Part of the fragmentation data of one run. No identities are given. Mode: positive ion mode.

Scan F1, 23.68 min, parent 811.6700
> 70 % | 752.593
30–70 % | 184.073; 628.600
10–30 % | 146.982; 751.580; 811.666
≤ 10 % | 606.620; 627.589

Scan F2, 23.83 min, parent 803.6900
> 70 % | 184.034
10–30 % | 185.001; 784.671; 785.688
≤ 10 % | 186.006

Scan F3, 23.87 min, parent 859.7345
> 70 % | 475.354
30–70 % | 184.139; 474.384; 841.774
10–30 % | 385.355; 386.251; 799.733; 800.677; 801.689
≤ 10 % | 674.790; 718.660; 783.048; 823.873; 829.599

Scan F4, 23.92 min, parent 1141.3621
> 70 % | 861.858
10–30 % | 799.976; 1082.962; 1088.576; 1123.963
≤ 10 % | 501.435; 825.020; 835.759; 857.806; 887.024; 890.655; 1009.690; 1109.965; 1124.636

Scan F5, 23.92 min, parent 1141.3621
> 70 % | 821.408; 824.091; 824.872; 860.955
30–70 % | 742.626; 787.813; 900.823; 974.991; 1054.190; 1057.135; 1058.818; 1083.882
10–30 % | 1010.880; 1082.023

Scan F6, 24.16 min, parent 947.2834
> 70 % | 864.718
30–70 % | 929.197
10–30 % | 361.277; 548.269; 676.522; 850.766; 856.087; 862.301; 865.766; 884.707; 886.584; 887.561; 888.685; 929.925

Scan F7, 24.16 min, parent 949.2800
> 70 % | 863.679; 864.722
30–70 % | 837.704; 889.612; 931.503
10–30 % | 530.592; 563.578; 580.379; 768.930; 839.138; 852.754; 867.029; 924.074; 932.836

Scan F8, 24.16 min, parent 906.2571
> 70 % | 184.073
10–30 % | 149.045; 221.084; 281.051; 341.018; 355.070; 359.028
≤ 10 % | 185.077; 225.043; 239.095; 285.010; 299.061; 415.037; 429.089

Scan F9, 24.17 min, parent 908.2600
> 70 % | 149.045; 221.084; 355.070
30–70 % | 184.073; 225.042; 281.051; 285.010; 299.061; 341.018; 356.071; 357.068; 359.028; 361.027
10–30 % | 360.029

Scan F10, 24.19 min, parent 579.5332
> 70 % | 579.525
10–30 % | 239.145; 267.186
≤ 10 % | 123.071; 125.151; 137.131; 151.140; 165.118; 179.150; 193.146; 221.159; 249.197; 297.340; 323.305

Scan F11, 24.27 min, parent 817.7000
> 70 % | 184.083
10–30 % | 185.080; 186.142; 799.714

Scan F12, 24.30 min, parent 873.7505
> 70 % | 815.724
30–70 % | 268.146; 789.676; 855.793
10–30 % | 185.126; 250.202; 576.646; 588.144; 602.026; 635.629; 801.807; 813.615; 837.876
≤ 10 % | 691.555

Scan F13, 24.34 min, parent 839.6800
> 70 % | 656.622
30–70 % | 655.618; 780.614
10–30 % | 146.982; 654.616; 779.611
≤ 10 % | 616.629; 634.640; 839.689

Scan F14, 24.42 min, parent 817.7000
> 70 % | 184.013
10–30 % | 185.026; 186.018; 799.681

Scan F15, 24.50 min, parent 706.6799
> 70 % | 337.235; 580.365
30–70 % | 454.222
10–30 % | 137.016; 186.220; 203.875; 263.792; 264.269; 328.083; 338.236; 453.218; 471.047; 559.352; 579.360

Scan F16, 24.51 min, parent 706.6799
> 70 % | 706.682
30–70 % | 580.520
10–30 % | 337.299; 579.394; 630.660; 648.714; 688.735
≤ 10 % | 184.185; 338.321; 433.312; 454.222; 581.432; 646.740; 689.732

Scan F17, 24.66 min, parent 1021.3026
> 70 % | 839.867; 840.642
30–70 % | 689.756; 741.160; 804.541; 838.528; 841.687; 883.943; 936.745; 1003.074; 1003.952
10–30 % | 751.648; 778.677; 909.951

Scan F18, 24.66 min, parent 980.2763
> 70 % | 149.045; 221.084; 225.043; 281.051; 299.062; 341.018; 355.070; 359.028
30–70 % | 239.095; 285.009; 415.036
10–30 % | 344.975; 400.984; 429.088

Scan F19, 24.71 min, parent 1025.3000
> 70 % | 837.784; 965.878; 1006.767
30–70 % | 465.542; 547.506; 681.551; 743.430; 905.567; 923.906; 995.720; 996.888
10–30 % | 929.740; 967.241; 968.033

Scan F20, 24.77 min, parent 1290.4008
> 70 % | 1206.911
30–70 % | 705.932; 851.845; 926.870; 1010.964; 1020.641; 1118.803; 1172.874; 1174.963; 1206.097; 1233.239; 1235.398; 1249.529; 1274.035

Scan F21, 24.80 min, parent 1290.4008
> 70 % | 1228.053; 1231.146; 1232.888; 1246.415; 1272.119
30–70 % | 549.403; 679.568; 865.770; 989.959; 1090.682; 1197.967; 1203.130; 1205.612; 1247.039

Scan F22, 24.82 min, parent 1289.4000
> 70 % | 1171.999
30–70 % | 851.941; 952.102; 954.652; 984.889; 1093.750; 1099.048; 1127.902; 1143.593; 1204.857; 1228.742; 1229.970; 1234.893; 1271.950

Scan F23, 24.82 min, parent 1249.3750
> 70 % | 237.079
10–30 % | 238.079; 239.074
≤ 10 % | 148.107; 175.026; 223.065; 324.150; 921.917; 1132.370; 1201.571

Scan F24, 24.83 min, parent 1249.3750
> 70 % | 237.079
10–30 % | 223.063; 238.081
≤ 10 % | 159.828; 225.043; 323.747; 330.977; 352.383; 367.757; 434.435; 458.738; 658.462; 1054.137; 1230.627

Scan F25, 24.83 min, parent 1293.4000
> 70 % | 1276.093; 1281.409
30–70 % | 837.764; 851.849; 929.994; 960.096; 1040.250; 1101.243; 1126.220; 1145.005; 1150.620; 1250.155
10–30 % | 1130.382; 1205.105

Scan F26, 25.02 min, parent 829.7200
> 70 % | 184.015
10–30 % | 573.494; 811.782
≤ 10 % | 184.865; 551.518; 563.468; 565.466; 601.591; 647.723; 769.637; 770.647; 797.896; 801.782

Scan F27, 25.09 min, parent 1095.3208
> 70 % | 814.689; 815.655
30–70 % | 698.455; 751.545; 780.661; 786.584; 878.718; 953.663; 980.994; 1035.859; 1037.050; 1037.882; 1078.963
10–30 % | 1077.916

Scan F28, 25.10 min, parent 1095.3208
> 70 % | 785.805; 813.643; 1035.968
30–70 % | 465.556; 512.375; 750.510; 1010.559; 1077.055
10–30 % | 486.167; 703.056; 814.658; 997.850; 1037.018; 1037.921

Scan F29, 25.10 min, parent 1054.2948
> 70 % | 149.045; 221.084; 281.051; 299.062; 355.069
30–70 % | 225.043; 285.009; 341.018; 356.070; 359.028; 415.036
10–30 % | 239.094; 282.051; 360.028

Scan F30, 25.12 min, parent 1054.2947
> 70 % | 221.084; 281.051; 355.070
30–70 % | 149.045; 225.043; 239.095; 285.009; 299.062; 341.018; 359.029; 415.036
10–30 % | 167.055; 344.976; 400.985

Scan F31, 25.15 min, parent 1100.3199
> 70 % | 1015.784; 1074.815
30–70 % | 762.657; 1017.414; 1040.789; 1041.975; 1042.822; 1064.793; 1069.323
10–30 % | 866.683; 927.603; 1018.694; 1044.879; 1082.077

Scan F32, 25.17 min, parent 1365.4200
> 70 % | 1308.352
30–70 % | 1058.796; 1279.899
10–30 % | 1042.849; 1052.929

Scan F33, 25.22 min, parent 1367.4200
> 70 % | 1349.596
30–70 % | 686.741; 886.072; 1004.333; 1047.907; 1069.663; 1215.041; 1269.854; 1280.760; 1282.043; 1303.947; 1307.644
10–30 % | 1178.602; 1200.293

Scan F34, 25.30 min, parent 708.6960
> 70 % | 650.581
30–70 % | 632.631
≤ 10 % | 411.364; 427.453; 483.390; 493.583; 523.464; 551.551; 651.498; 652.650; 654.713; 673.599; 690.981; 691.794

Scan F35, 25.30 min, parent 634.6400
> 70 % | 264.269; 265.272
10–30 % | 252.269; 253.272; 266.275; 282.279; 283.283; 616.637
≤ 10 % | 254.275; 284.285; 368.389; 369.392; 634.643

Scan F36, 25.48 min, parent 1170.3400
> 70 % | 1111.968
30–70 % | 805.351; 832.951; 835.822; 1127.237; 1129.783; 1154.039
10–30 % | 837.580; 1129.022

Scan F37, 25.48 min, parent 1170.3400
> 70 % | 1085.518
30–70 % | 908.925; 1082.278; 1110.185; 1118.771; 1134.992
10–30 % | 822.090; 830.232; 864.931; 974.360; 992.250; 1084.589; 1121.009; 1122.818

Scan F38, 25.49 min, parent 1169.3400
> 70 % | 1084.855
30–70 % | 469.360; 677.009; 781.535; 1022.742; 1066.017; 1078.331; 1080.935; 1091.899; 1101.999; 1108.899; 1111.601; 1151.023; 1151.989

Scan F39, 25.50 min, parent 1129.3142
> 70 % | 149.045; 221.084; 225.043; 355.070
30–70 % | 239.095; 281.051; 285.009; 299.061; 341.018; 356.070; 359.028
10–30 % | 300.061; 342.018; 415.036

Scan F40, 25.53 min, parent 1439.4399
> 70 % | 1070.877; 1136.002; 1308.343; 1382.027; 1421.665
30–70 % | 625.284; 703.516; 868.459; 1106.875; 1151.984; 1196.892; 1217.068; 1365.885; 1396.560

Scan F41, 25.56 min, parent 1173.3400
> 70 % | 650.362; 919.901; 965.195; 1088.355; 1114.231
30–70 % | 510.439; 829.624; 839.972; 842.829; 904.005; 953.713; 1101.421; 1120.884; 1131.620

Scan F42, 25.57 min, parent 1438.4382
> 70 % | 1383.815; 1420.740
30–70 % | 1112.124; 1220.294; 1339.389; 1378.290; 1379.361; 1391.889
10–30 % | 848.776; 1094.788; 1181.225; 1263.167; 1380.165; 1402.965

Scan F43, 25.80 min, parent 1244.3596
> 70 % | 1227.076
30–70 % | 1160.098
10–30 % | 895.739; 974.877; 1083.786; 1127.025; 1132.122; 1148.928; 1184.900; 1186.680
≤ 10 % | 896.789; 1105.261; 1118.918; 1197.018

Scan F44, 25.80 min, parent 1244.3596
> 70 % | 895.779; 1227.061
30–70 % | 782.455; 875.608; 923.965; 1038.116; 1184.365; 1186.155; 1225.535; 1226.157
10–30 % | 568.298; 978.758; 1080.900; 1212.967

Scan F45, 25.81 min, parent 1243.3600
> 70 % | 1225.009; 1225.906
30–70 % | 837.955; 1041.789; 1183.394
10–30 % | 819.494; 881.983; 922.897; 973.478; 1018.976; 1076.197; 1110.830; 1155.831; 1184.092

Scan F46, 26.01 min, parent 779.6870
> 70 % | 744.586
30–70 % | 762.643
10–30 % | 573.600; 655.698; 761.798
≤ 10 % | 523.437; 577.562; 654.654; 719.632; 720.574; 721.516; 732.647; 760.925; 763.412

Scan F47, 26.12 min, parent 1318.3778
> 70 % | 1230.369; 1267.865; 1299.939
30–70 % | 1233.998; 1257.271; 1258.481; 1282.189; 1293.549; 1295.688; 1301.348
10–30 % | 616.306; 924.533; 1123.962; 1231.316

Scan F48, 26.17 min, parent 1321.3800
> 70 % | 1303.870
30–70 % | 822.732; 1069.351; 1133.110; 1220.243; 1233.233; 1236.369; 1262.491
10–30 % | 670.392; 701.666; 710.805; 1239.906; 1274.496; 1279.043

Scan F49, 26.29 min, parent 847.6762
> 70 % | 847.685
10–30 % | 567.447; 569.442; 593.456; 619.490
≤ 10 % | 545.453; 547.467; 565.422; 568.447; 570.433; 571.456; 595.448; 597.463; 621.458

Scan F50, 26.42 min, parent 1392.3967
> 70 % | 766.015; 1110.690; 1375.216
30–70 % | 918.814; 1177.058; 1265.547; 1269.083; 1363.052; 1364.416; 1374.224
10–30 % | 1065.899; 1209.337; 1304.285; 1344.039

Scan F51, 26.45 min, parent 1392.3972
> 70 % | 1057.891; 1347.989; 1349.401; 1375.040
30–70 % | 549.442; 899.747; 1006.387; 1076.111; 1109.633; 1135.615; 1206.363; 1261.134; 1332.635; 1355.319

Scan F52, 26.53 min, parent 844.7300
> 70 % | 827.644
30–70 % | 522.444; 523.435
10–30 % | 521.456; 549.476; 550.467; 551.442
≤ 10 % | 547.455; 548.487; 571.440; 573.460; 575.502; 599.512; 809.782

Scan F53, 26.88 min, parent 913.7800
> 70 % | 633.486
30–70 % | 587.508; 609.483; 611.513; 675.254
10–30 % | 218.783; 220.983; 241.212; 264.066; 299.758; 347.272; 418.260; 623.507; 658.208

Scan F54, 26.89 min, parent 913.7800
> 70 % | 609.514; 633.551
30–70 % | 645.565; 671.637; 896.845
10–30 % | 583.579; 597.603; 610.531; 617.618; 634.626; 643.615; 657.601; 853.886; 896.073

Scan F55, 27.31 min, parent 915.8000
> 70 % | 611.557; 633.501
30–70 % | 647.582; 898.500
10–30 % | 563.458; 575.586; 576.714; 583.563; 619.588; 635.620; 645.739; 646.550; 659.596; 660.624

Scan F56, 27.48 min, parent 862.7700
> 70 % | 845.688
30–70 % | 562.499; 563.486; 564.524; 565.476; 577.495; 588.513; 589.477; 602.513; 603.505
10–30 % | 561.510; 575.500; 576.494; 827.699

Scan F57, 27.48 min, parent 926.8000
> 70 % | 909.755
10–30 % | 576.486; 577.490; 627.539; 652.515; 653.506; 908.763
≤ 10 % | 575.478; 578.500; 603.506; 626.545; 628.533; 629.521; 891.767

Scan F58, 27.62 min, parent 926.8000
> 70 % | 909.878
30–70 % | 604.615; 605.614
10–30 % | 603.663; 625.570; 626.592; 627.590; 908.891
≤ 10 % | 578.583; 579.585; 629.624; 652.605; 653.627; 891.890

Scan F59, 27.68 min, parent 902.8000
> 70 % | 602.608; 603.591; 885.877
30–70 % | 604.583; 605.590
10–30 % | 601.615; 885.071
≤ 10 % | 867.836

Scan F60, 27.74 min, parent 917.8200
> 70 % | 635.624; 647.561; 857.787
30–70 % | 637.659; 900.200
10–30 % | 234.174; 268.204; 489.444; 549.462; 551.552; 578.712; 621.626; 729.547; 771.649

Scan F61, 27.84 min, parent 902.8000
> 70 % | 885.802
30–70 % | 602.575; 603.538; 604.554
10–30 % | 600.539; 601.552; 605.551; 867.789; 884.784
≤ 10 % | 577.521; 578.551; 579.525; 628.551; 629.563

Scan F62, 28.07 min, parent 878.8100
> 70 % | 578.541; 579.500
30–70 % | 577.549; 604.543; 605.512
10–30 % | 603.561; 861.761
≤ 10 % | 860.761

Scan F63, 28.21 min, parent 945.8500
> 70 % | 945.850
30–70 % | 663.631; 928.010
10–30 % | 577.544; 578.646; 613.787; 621.505; 646.470; 664.635; 675.545; 689.930; 709.600; 885.896; 928.996

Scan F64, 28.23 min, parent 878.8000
> 70 % | 578.605; 579.588; 605.593
30–70 % | 577.589; 604.619
10–30 % | 576.627; 580.576; 581.567; 603.604; 861.835
≤ 10 % | 575.585

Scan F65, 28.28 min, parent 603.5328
> 70 % | 265.225; 603.528
30–70 % | 339.252
10–30 % | 247.196; 263.181; 319.230; 321.281; 341.264; 529.486
≤ 10 % | 135.059; 149.077; 163.094; 245.237; 267.181

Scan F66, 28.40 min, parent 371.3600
> 70 % | 244.172
30–70 % | 161.134; 162.146; 204.182; 216.195; 230.192; 234.215; 243.201; 245.179; 258.212; 259.224; 260.244; 274.256; 288.265

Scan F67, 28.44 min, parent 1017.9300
> 70 % | 369.359
30–70 % | 649.621
10–30 % | 647.610
≤ 10 % | 243.266; 287.351; 493.532; 565.539; 635.731; 729.720; 737.839

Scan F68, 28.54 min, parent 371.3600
> 70 % | 244.230; 245.263
30–70 % | 148.149; 162.195; 190.185; 204.234; 216.230; 234.288; 258.278; 259.252; 260.259; 261.282; 274.279; 288.307

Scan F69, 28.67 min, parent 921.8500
> 70 % | 639.680
30–70 % | 625.405; 640.676
10–30 % | 317.259; 597.554; 605.839; 616.744; 621.749; 622.638; 637.559; 641.650; 665.658; 904.091; 904.782

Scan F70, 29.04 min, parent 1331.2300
> 70 % | 673.716; 680.637; 1279.090
30–70 % | 790.607; 905.038; 1269.953; 1287.558; 1301.638; 1314.141
10–30 % | 897.816; 1134.908; 1254.715; 1280.067; 1313.485

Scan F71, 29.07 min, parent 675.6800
> 70 % | 306.273
30–70 % | 305.261; 307.262
10–30 % | 369.358
≤ 10 % | 370.406; 675.672

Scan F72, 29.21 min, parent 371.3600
> 70 % | 244.202
30–70 % | 135.095; 136.159; 162.119; 190.161; 204.179; 216.189; 234.272; 245.222; 258.265; 259.253; 260.259; 288.280; 289.289

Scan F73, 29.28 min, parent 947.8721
> 70 % | 947.863
30–70 % | 647.744; 648.753; 674.784
10–30 % | 575.561; 577.617; 578.599; 604.839; 625.621; 646.693; 649.708; 650.751; 665.621; 930.948

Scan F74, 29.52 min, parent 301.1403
> 70 % | 118.905; 205.004; 273.268; 283.222; 284.074
30–70 % | 132.924; 134.034; 203.260; 240.278; 240.979; 244.191; 245.110; 254.990; 268.169

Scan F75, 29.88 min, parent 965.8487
> 70 % | 965.841
10–30 % | 599.465; 625.501; 683.591; 709.603
≤ 10 % | 600.468; 626.510; 627.515; 655.546; 661.607; 681.572; 682.763; 684.558; 710.587

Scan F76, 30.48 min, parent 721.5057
> 70 % | 597.676; 635.874; 636.722; 639.276; 640.159; 661.600; 663.609; 702.981; 703.788; 704.577
30–70 % | 571.147; 591.672; 595.394; 653.150

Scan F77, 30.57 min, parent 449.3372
> 70 % | 431.359; 449.341
30–70 % | 284.999; 366.995; 380.867; 389.317; 391.054
10–30 % | 279.147; 299.168; 322.968; 347.252; 361.255; 413.312; 432.298

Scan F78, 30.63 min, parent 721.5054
> 70 % | 721.498
10–30 % | 351.229; 397.257; 597.426; 636.165; 639.420; 661.216; 663.478; 703.682; 704.680
≤ 10 % | 591.406; 636.889; 653.051; 702.670

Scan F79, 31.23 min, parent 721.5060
> 70 % | 597.506; 636.404; 663.493; 703.703
30–70 % | 571.251; 595.425; 637.311; 639.186; 640.305; 653.360; 661.385; 676.882; 679.686; 704.730

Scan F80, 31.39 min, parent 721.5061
> 70 % | 597.525; 661.293
30–70 % | 397.230; 595.125; 636.211; 639.085; 653.098; 662.330; 663.424; 677.473; 702.912; 703.627
10–30 % | 634.740; 664.302

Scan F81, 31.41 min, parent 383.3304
> 70 % | 301.155
30–70 % | 365.271
10–30 % | 323.232; 325.140; 327.153
≤ 10 % | 163.152; 247.245; 255.146; 291.186; 295.142; 315.166; 341.311; 347.246; 355.343

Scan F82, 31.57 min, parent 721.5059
> 70 % | 661.362
30–70 % | 353.257; 597.467; 636.177; 639.394; 653.244; 703.541
10–30 % | 535.192; 581.442; 615.487; 640.111; 663.495; 694.667; 702.755

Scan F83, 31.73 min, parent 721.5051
> 70 % | 636.522; 639.335; 663.481; 703.583; 704.524
30–70 % | 570.999; 575.546; 597.660; 640.099; 653.187; 661.325; 702.815
10–30 % | 397.401; 579.554

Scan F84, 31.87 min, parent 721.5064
> 70 % | 597.451; 636.213; 639.080; 661.318; 703.256
30–70 % | 397.254; 571.546; 581.261; 637.137; 653.132; 663.632; 704.396
10–30 % | 595.296; 660.119

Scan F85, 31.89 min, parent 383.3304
> 70 % | 301.219
30–70 % | 365.403
10–30 % | 247.302
≤ 10 % | 157.168; 175.201; 239.291; 243.235; 253.173; 295.265; 323.312; 324.225; 325.243; 327.245; 366.350

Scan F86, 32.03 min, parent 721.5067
> 70 % | 597.621; 663.368
30–70 % | 578.262; 635.853; 639.160; 640.210; 653.271; 703.556
10–30 % | 397.304; 571.232; 595.161; 596.381; 605.382; 636.574

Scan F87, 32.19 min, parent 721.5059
> 70 % | 721.510
10–30 % | 597.498; 636.271; 637.193; 639.100; 653.122; 662.572; 663.497; 703.768
≤ 10 % | 640.025; 660.973; 661.595; 702.788; 704.581

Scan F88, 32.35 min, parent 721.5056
> 70 % | 636.320
30–70 % | 597.620; 639.298; 653.524; 661.627; 663.014; 704.677
10–30 % | 397.254; 571.221; 595.534; 640.210; 685.271; 702.907; 703.809

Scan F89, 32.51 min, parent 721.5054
> 70 % | 597.609; 636.203; 639.043; 661.958; 703.737
30–70 % | 397.313; 571.185; 635.189; 637.418; 639.853; 653.089; 663.450; 703.001; 704.622

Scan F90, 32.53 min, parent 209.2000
> 70 % | 148.977; 190.999
30–70 % | 166.978
10–30 % | 139.110
≤ 10 % | 151.091; 153.157; 182.228; 192.171

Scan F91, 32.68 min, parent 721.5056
> 70 % | 639.090; 640.025; 663.312
30–70 % | 397.351; 571.154; 595.333; 597.593; 636.306; 653.171; 654.067; 661.184; 662.090; 677.184; 703.656

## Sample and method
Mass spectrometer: LTQ Velos ETD
Run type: pooled QC
Method: LC-MS/MS lipidomics, positive mode
Title: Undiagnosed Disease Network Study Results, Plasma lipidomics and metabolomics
